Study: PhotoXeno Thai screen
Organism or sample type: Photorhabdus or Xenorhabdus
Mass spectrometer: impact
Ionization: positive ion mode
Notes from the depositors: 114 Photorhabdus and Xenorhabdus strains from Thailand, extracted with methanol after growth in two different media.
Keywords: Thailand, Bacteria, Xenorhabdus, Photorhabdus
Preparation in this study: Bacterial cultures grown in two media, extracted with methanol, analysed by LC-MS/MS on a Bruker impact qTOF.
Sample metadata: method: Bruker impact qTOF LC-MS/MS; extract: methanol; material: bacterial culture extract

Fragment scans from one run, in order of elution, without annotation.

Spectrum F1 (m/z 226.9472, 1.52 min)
(129.044,13) (129.069,18) (130.066,19) (140.047,14) (141.059,13) (141.151,14) (144.068,14) (155.060,55) (158.964,100) (183.082,14).

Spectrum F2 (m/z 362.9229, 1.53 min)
(102.126,4) (110.070,8) (116.069,3) (158.964,100) (175.033,12) (223.153,3) (226.951,29) (250.113,3).

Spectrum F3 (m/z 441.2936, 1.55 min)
(116.070,5) (175.034,100) (213.123,15) (251.139,17) (309.080,5) (313.077,10) (315.157,4) (327.090,6) (330.143,8) (441.298,55).

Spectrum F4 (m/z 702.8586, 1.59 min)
(175.034,100) (176.037,9) (204.058,4) (327.081,17) (395.066,3) (396.112,4) (401.178,3) (441.296,4) (479.125,17) (480.127,3).

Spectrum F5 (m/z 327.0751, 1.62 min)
(116.070,26) (127.085,5) (141.102,6) (175.034,100) (176.037,8) (183.150,3) (186.124,9) (187.106,5) (213.123,27) (214.126,3).

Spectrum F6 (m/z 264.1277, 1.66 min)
(96.043,6) (97.967,12) (98.059,21) (107.048,100) (108.052,8) (113.070,11) (119.048,9) (136.075,51) (154.073,18) (155.080,15).

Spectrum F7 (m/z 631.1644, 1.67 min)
(175.034,100) (176.038,7) (327.079,10) (479.122,15) (480.126,3).

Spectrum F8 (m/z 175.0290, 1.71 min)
(98.096,18) (101.001,11) (103.053,25) (104.047,31) (117.057,15) (118.064,57) (128.049,43) (129.046,20) (130.065,100) (132.043,64).

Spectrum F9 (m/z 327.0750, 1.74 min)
(116.070,81) (127.086,22) (141.102,28) (169.098,10) (175.034,100) (183.150,8) (186.124,41) (187.108,13) (213.123,63) (214.125,7).

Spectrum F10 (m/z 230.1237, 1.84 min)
(118.064,10) (130.065,9) (141.101,11) (155.060,38) (157.076,9) (169.076,13) (183.091,19) (184.087,10) (212.118,100) (213.121,15).

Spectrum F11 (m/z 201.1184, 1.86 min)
(110.070,22) (115.054,45) (117.056,30) (118.064,100) (130.064,18) (132.080,25) (142.065,16) (143.072,41) (144.080,38) (146.059,80).

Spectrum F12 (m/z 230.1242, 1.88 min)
(118.064,8) (130.064,7) (141.102,7) (155.060,33) (157.075,9) (169.076,10) (183.091,16) (184.088,9) (212.118,100) (213.121,13).

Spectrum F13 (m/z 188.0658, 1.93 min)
(95.059,15) (110.070,25) (116.049,88) (117.069,15) (118.064,24) (130.064,12) (144.044,100) (162.055,39) (163.087,13) (164.106,24).

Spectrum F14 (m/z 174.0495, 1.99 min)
(101.038,10) (103.053,12) (104.049,38) (117.056,24) (118.064,77) (128.049,100) (129.046,26) (130.065,30) (132.044,89) (146.060,32).

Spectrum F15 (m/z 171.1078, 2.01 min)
(101.037,12) (104.048,53) (117.056,22) (118.064,80) (128.049,100) (129.047,26) (130.065,14) (132.044,91) (133.047,9) (146.059,30).

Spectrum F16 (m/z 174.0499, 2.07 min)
(104.048,44) (105.043,11) (117.056,34) (118.064,60) (128.049,100) (129.044,21) (130.064,20) (132.043,94) (133.047,14) (146.059,33).

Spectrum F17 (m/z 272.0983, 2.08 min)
(103.053,9) (116.048,5) (120.080,100) (144.043,56) (145.047,5) (184.087,7) (186.092,5) (207.149,5) (212.118,16) (231.113,10).

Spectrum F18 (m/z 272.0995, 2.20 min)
(120.080,48) (130.065,13) (142.122,11) (144.044,100) (145.047,11) (180.138,16) (184.087,13) (197.128,25) (207.149,23) (212.118,29).

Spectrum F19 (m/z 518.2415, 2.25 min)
(105.065,24) (116.069,35) (203.066,18) (215.139,22) (261.123,100) (286.103,67) (304.114,34) (375.187,24) (385.171,35) (403.183,31).

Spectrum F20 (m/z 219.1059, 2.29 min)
(103.053,11) (128.046,9) (130.064,100) (131.068,9) (143.071,9) (144.044,9) (144.078,10) (191.085,32) (192.090,8) (201.102,20).

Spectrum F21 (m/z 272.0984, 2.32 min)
(120.080,4) (129.065,8) (142.122,8) (144.044,100) (145.047,11) (157.060,8) (197.128,41) (198.132,3) (207.149,12) (212.118,18).

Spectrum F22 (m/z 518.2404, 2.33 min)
(105.065,6) (116.070,9) (136.075,14) (215.139,6) (261.123,100) (262.127,14) (286.103,15) (304.114,9) (385.172,10) (403.183,8).

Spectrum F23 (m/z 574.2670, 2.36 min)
(116.070,19) (199.108,66) (227.102,100) (235.093,37) (251.138,23) (315.044,18) (317.059,21) (340.187,23) (348.176,31) (574.271,61).

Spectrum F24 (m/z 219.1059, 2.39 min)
(95.059,14) (110.070,23) (123.090,14) (124.075,14) (130.063,31) (135.091,15) (177.102,15) (189.071,19) (191.085,100) (192.093,28).

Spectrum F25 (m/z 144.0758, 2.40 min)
(103.052,5) (115.053,100) (116.058,14) (117.056,49) (117.068,31) (118.064,8) (127.053,10) (128.049,12) (129.058,7) (142.065,14).

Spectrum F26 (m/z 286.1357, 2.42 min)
(110.070,54) (116.070,71) (118.063,28) (129.101,22) (144.044,100) (146.060,39) (174.056,42) (183.150,20) (193.096,32) (221.093,28).

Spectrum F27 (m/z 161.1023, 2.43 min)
(115.053,41) (116.058,7) (117.057,23) (117.069,34) (128.048,6) (142.065,7) (143.072,36) (144.080,100) (145.083,10) (155.061,10).

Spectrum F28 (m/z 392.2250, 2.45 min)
(109.075,12) (112.111,5) (136.086,26) (147.055,9) (169.133,9) (197.128,100) (198.131,12) (234.124,7) (249.171,17) (277.165,8).

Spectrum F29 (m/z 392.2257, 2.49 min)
(109.075,6) (116.070,3) (136.086,12) (147.055,5) (169.134,9) (197.128,100) (198.132,11) (234.124,6) (249.171,13) (277.166,4).

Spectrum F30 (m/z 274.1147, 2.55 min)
(113.070,15) (120.080,23) (130.065,20) (155.061,16) (157.061,29) (169.134,14) (184.087,43) (197.128,90) (212.118,100) (213.121,14).
